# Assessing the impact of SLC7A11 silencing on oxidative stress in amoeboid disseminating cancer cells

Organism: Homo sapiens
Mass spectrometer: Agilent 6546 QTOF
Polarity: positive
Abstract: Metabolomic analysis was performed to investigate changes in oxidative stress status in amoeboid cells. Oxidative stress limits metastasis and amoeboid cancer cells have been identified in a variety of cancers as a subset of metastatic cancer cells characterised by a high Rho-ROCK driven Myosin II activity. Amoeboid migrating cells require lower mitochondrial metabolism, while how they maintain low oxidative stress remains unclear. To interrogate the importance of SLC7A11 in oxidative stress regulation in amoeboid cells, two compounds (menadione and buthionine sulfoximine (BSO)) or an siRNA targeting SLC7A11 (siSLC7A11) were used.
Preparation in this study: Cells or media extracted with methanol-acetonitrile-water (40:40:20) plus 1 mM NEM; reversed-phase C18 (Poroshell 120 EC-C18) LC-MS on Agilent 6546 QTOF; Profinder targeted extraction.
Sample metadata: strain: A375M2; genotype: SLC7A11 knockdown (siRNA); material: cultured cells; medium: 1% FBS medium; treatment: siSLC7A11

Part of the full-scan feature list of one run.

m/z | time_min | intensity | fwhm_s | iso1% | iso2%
124.086 | 9.41 | 4.0e3 | 21 | - | -
802.728 | 9.43 | 5.0e3 | 18 | - | -
110.008 | 9.45 | 8.7e3 | 14 | - | -
450.819 | 9.45 | 4.2e3 | 5 | - | -
786.767 | 9.45 | 4.2e3 | 41 | - | -
246.168 | 9.46 | 1.6e4 | 6 | - | -
174.877 | 9.46 | 5.5e3 | 92 | - | -
407.186 | 9.48 | 1.8e4 | 6 | 25 | -
497.254 | 9.48 | 4.6e3 | 7 | - | -
764.790 | 9.48 | 4.0e3 | 24 | - | -
214.926 | 9.50 | 1.8e4 | 17 | - | -
246.933 | 9.50 | 1.1e4 | 101 | - | -
176.979 | 9.50 | 6.9e3 | 32 | - | -
525.192 | 9.50 | 4.7e3 | 5 | - | -
802.738 | 9.50 | 4.0e3 | 13 | - | -
372.120 | 9.51 | 1.8e4 | 6 | 20 | -
113.022 | 9.51 | 1.7e4 | 28 | - | -
165.053 | 9.51 | 1.3e4 | 5 | - | -
107.048 | 9.51 | 9.7e3 | 5 | - | -
251.101 | 9.51 | 8.6e3 | 5 | - | -
123.043 | 9.51 | 7.9e3 | 6 | - | -
134.059 | 9.51 | 5.0e3 | 5 | - | -
351.090 | 9.51 | 4.4e3 | 5 | - | -
119.048 | 9.51 | 3.9e3 | 4 | - | -
521.038 | 9.53 | 4.9e3 | 4 | - | -
198.961 | 9.53 | 4.7e3 | 54 | - | -
696.534 | 9.55 | 1.5e4 | 5 | 46 | -
359.762 | 9.55 | 1.4e4 | 6 | 42 | -
370.159 | 9.55 | 6.4e3 | 4 | - | -
287.096 | 9.55 | 4.5e3 | 5 | - | -
432.278 | 9.56 | 1.2e4 | 5 | - | -
756.119 | 9.56 | 7.1e3 | 12 | - | -
457.042 | 9.56 | 6.0e3 | 4 | - | -
195.111 | 9.56 | 5.9e3 | 6 | - | -
453.206 | 9.56 | 5.7e3 | 6 | - | -
204.038 | 9.56 | 5.3e3 | 12 | - | -
100.963 | 9.56 | 4.7e3 | 140 | - | -
228.923 | 9.56 | 3.9e3 | 61 | - | -
143.081 | 9.56 | 3.8e3 | 7 | - | -
415.251 | 9.58 | 4.8e3 | 4 | - | -
